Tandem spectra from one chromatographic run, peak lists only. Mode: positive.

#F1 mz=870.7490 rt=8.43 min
strong (>30%): 184.0736 632.6312 794.6815
medium (5-30%): 59.0638 264.2686 614.6194 650.6401 812.6914 867.8895
weak (<5%): 867.9410

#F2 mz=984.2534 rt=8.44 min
strong (>30%): 984.2505
medium (5-30%): 355.0718 371.0977 372.1046 373.1037 447.1175
weak (<5%): 225.0666 266.9987 281.0458 282.0511 297.0776 298.0733 299.0610 299.0812 341.0164 341.0232 342.0195 355.0945 356.0696 357.0622 357.0831 373.0840 429.0886 430.0896 431.0853 445.1207 446.1189 519.1411 521.1424 884.7016 966.7597

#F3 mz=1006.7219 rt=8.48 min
strong (>30%): 794.6843 1006.7239
medium (5-30%): 195.0361 535.3123 632.6325 638.4153 812.6928 831.5792 835.6754
weak (<5%): 116.9674 264.2658 330.2833 463.2220 602.6191 614.6169 650.6433 831.6000 834.7053 843.5834 859.6942 865.7065 886.6036 902.6368 902.7100 920.6596 946.6360 948.7364 948.7645 989.7488 989.7845

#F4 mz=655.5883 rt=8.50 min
strong (>30%): 381.2997 382.3022 383.3151 384.3188 550.4888
medium (5-30%): 355.2828 356.2869 409.3345 410.3358 549.4897 578.5198
weak (<5%): 637.6368

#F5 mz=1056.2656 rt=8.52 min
strong (>30%): 1056.2717
medium (5-30%): 355.0684 371.0997 429.0891 445.1193 861.6972
weak (<5%): 221.0872 266.9957 281.0525 285.0108 297.0869 299.0650 341.0186 359.0313 503.0981 519.1385 577.1395 860.7141 862.7333 870.7037

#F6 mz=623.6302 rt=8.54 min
strong (>30%): 605.6060
medium (5-30%): 264.2695 265.2729 339.2892 340.2923 587.5944
weak (<5%): 282.2789 283.2801

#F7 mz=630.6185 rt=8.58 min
strong (>30%): 264.2683 630.6136
medium (5-30%): 262.2555 282.2762 328.2993 600.6063 612.6058
weak (<5%): 121.1020 149.0437 250.2457 280.2733 355.0693 373.1097 469.6624 612.5791

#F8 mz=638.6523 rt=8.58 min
strong (>30%): 638.6520
medium (5-30%): 59.0624 335.1689 339.2838 341.3052 453.1278 509.1869 580.6008 603.5382 603.5984 621.3029 621.3229
weak (<5%): 444.4572 603.5759

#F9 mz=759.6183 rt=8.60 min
strong (>30%): 281.0510 282.0520 341.0172 342.0194 356.0684 416.0361 429.0884 430.0891 503.1048 504.1072
medium (5-30%): 147.0650 149.0453 207.0312 221.0844 222.0851 225.0429 295.1026 299.0617 300.0625 326.9644 327.9651 355.0688 359.0278 360.0297 415.0349 476.0054 742.1879 759.6166
weak (<5%): 239.0971 267.0011 267.9993 296.1091

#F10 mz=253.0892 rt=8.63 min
strong (>30%): 59.0631 116.9680 195.0358
medium (5-30%): 134.9783 253.0887
weak (<5%): 88.9371 152.9880

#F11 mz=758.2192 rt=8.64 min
strong (>30%): 281.0522 503.1083 758.2192
medium (5-30%): 221.0848 299.0628 341.0187 355.0711 415.0374 429.0892
weak (<5%): 147.0662 149.0450 207.0325 225.0439 267.0013 295.1039 326.9673 359.0286 369.1237 400.9845 475.0032 741.1930 755.7859

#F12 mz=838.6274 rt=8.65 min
strong (>30%): 838.6305
medium (5-30%): 292.2990 658.6481 676.6625 697.6047 795.5703
weak (<5%): 120.9618 164.0095 184.0746 280.2977 290.2806 646.6484 653.5386 653.5530 655.6221 660.6481 675.6130 676.6414 697.6474 773.5304 779.5594 795.6359 803.6016 803.6816 820.6928

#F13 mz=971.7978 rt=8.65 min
strong (>30%): 872.7045 894.6896
medium (5-30%): 184.0749 591.4601 689.4472 711.6243 835.6158 911.6498 971.7990
weak (<5%): 590.4512 602.3107 865.7172 887.6763 887.7006

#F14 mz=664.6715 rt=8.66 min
strong (>30%): 646.6508 647.5549 664.6766
medium (5-30%): 59.0630 264.2722 496.2525
weak (<5%): 264.2595 606.5979 646.5945

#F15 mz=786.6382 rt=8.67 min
strong (>30%): 786.6312
medium (5-30%): 392.2915 395.3499 645.6104
weak (<5%): 294.3204 307.2929 339.2842 339.3033 390.2724 397.3683 518.3516 518.3781 768.6093

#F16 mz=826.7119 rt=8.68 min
strong (>30%): 646.6456 808.6986 826.7095
medium (5-30%): 264.2674 628.6361 664.6537

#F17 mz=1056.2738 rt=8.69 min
strong (>30%): 1056.2720
medium (5-30%): 355.0688 371.0999 429.0860 445.1194
weak (<5%): 223.0643 266.9977 281.0505 297.0841 299.0613 341.0182 359.0241 503.1079 519.1389 593.1536 1052.9000

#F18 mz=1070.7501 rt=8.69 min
strong (>30%): 1070.7495
medium (5-30%): 875.7185 876.7148 887.6747 1011.6715
weak (<5%): 184.0706 185.0724 355.0729 872.6976 874.6974 875.6821 876.7788 894.6730 894.7078 1011.6265

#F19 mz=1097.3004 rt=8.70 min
strong (>30%): 1097.2970
medium (5-30%): 913.6996
weak (<5%): 59.0628 894.6708 1037.6746 1037.6992 1093.8158

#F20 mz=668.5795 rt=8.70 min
strong (>30%): 395.3140 549.4821 668.5789
medium (5-30%): 369.2993 383.3183 397.3246 397.3397 409.3286 423.3451 563.5059 577.5130 632.6281 650.6415
weak (<5%): 239.2396 264.2695 265.2581 282.2786 300.2893 381.3012 395.3507 563.4902 591.5553

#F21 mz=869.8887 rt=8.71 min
strong (>30%): 184.0724 686.6017 686.6313 711.5967 843.7155 844.7276 865.7163 866.6393 866.7117
medium (5-30%): 207.9981 407.3118 664.6155 683.6058 684.6210 810.6116 847.6880 866.6992 866.7241

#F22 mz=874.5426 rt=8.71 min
strong (>30%): 184.0745
medium (5-30%): 185.0774 186.0789 689.6411
weak (<5%): 125.0010

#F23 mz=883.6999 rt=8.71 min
strong (>30%): 872.7056
medium (5-30%): 184.0735 711.6216 835.6154 883.6960
weak (<5%): 873.7059 874.7157

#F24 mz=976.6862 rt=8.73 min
strong (>30%): 894.6876 976.6927
medium (5-30%): 711.6218 835.6119

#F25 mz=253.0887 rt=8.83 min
strong (>30%): 59.0633 116.9683 195.0370
medium (5-30%): 134.9782 152.9880 253.0916
weak (<5%): 88.9396

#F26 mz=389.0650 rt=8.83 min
strong (>30%): 195.0350
medium (5-30%): 116.9683 134.9801 371.0559 389.0671

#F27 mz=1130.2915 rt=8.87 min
strong (>30%): 1130.2915
medium (5-30%): 355.0671 371.1012 429.0889 445.1194
weak (<5%): 223.0667 266.9986 281.0509 297.0795 299.0560 341.0182 359.0349 373.0890 503.1084 519.1411 894.6741 1031.8805 1126.6864 1128.1327

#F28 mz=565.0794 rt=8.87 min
strong (>30%): 371.0547
medium (5-30%): 195.0372 310.9969 329.0052 353.0416 565.0875
weak (<5%): 116.9693 294.9997

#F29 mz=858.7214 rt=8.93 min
strong (>30%): 858.7141
medium (5-30%): 184.0720 547.4665 587.4686 841.6898
weak (<5%): 195.0356 237.2210 259.2078 277.2133 549.4795 559.4353 561.4523 563.4651 573.4750 573.4999 575.4935 585.4443 599.4977 601.5322 613.4874 673.6101 678.6761 696.6754 717.6555 775.5327 823.6427 823.6845 855.9290

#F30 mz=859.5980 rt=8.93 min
strong (>30%): 195.0349 859.5970
medium (5-30%): 59.0638 116.9690 184.0734 588.4755 680.6896 824.6788 842.7163
weak (<5%): 548.4755 574.4881 662.6733 674.6246 842.6823

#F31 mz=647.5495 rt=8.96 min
strong (>30%): 647.5538
medium (5-30%): 217.0194 259.0634 453.0923 612.5831 612.6037
weak (<5%): 645.4875

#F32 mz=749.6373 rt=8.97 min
strong (>30%): 749.6358
medium (5-30%): 59.0633
weak (<5%): 632.6386 747.1446

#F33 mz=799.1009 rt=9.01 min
strong (>30%): 217.0164 411.0468 605.0701
medium (5-30%): 409.3330 497.3784 507.4486 587.0541 603.5350 780.6797 799.1044
weak (<5%): 265.2494 411.3452 435.3409 507.4186 525.4501 575.5048 694.6130 716.5770

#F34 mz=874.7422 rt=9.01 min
strong (>30%): 184.0736 689.6415
weak (<5%): 839.7125 871.9229

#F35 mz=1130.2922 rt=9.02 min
strong (>30%): 1130.2911
medium (5-30%): 355.0696 371.1006 429.0875 445.1194
weak (<5%): 223.0632 266.9979 281.0510 297.0816 299.0621 341.0174 359.0267 415.0355 503.1056 519.1385

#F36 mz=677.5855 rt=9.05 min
strong (>30%): 659.6603 677.5818
medium (5-30%): 59.0649 239.2423 262.2475 263.2568 659.6379

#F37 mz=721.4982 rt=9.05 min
strong (>30%): 721.5010
medium (5-30%): 340.2991 421.3715 422.3758 606.5522 685.5980 686.6156 704.6296
weak (<5%): 59.0642 337.2653 338.2704 339.2990 340.2895 419.3435 421.3284 422.3540 423.3892 424.3756 550.4869 604.5388 686.6464

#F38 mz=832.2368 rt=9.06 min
strong (>30%): 355.0695 832.2336
medium (5-30%): 221.0839 281.0508 299.0609 341.0173 415.0361 429.0875 503.1061 577.1223
weak (<5%): 147.0650 207.0316 266.9984 295.1026 326.9651 359.0280 400.9843 489.0533 815.2090

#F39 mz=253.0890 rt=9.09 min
strong (>30%): 59.0631 116.9683 195.0355
medium (5-30%): 134.9782 253.0900
weak (<5%): 88.9386 114.9515

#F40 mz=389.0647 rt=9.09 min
strong (>30%): 116.9679 195.0360
medium (5-30%): 371.0552 389.0657
weak (<5%): 134.9784

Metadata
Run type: pooled QC
Method: positive ion mode
Dataset: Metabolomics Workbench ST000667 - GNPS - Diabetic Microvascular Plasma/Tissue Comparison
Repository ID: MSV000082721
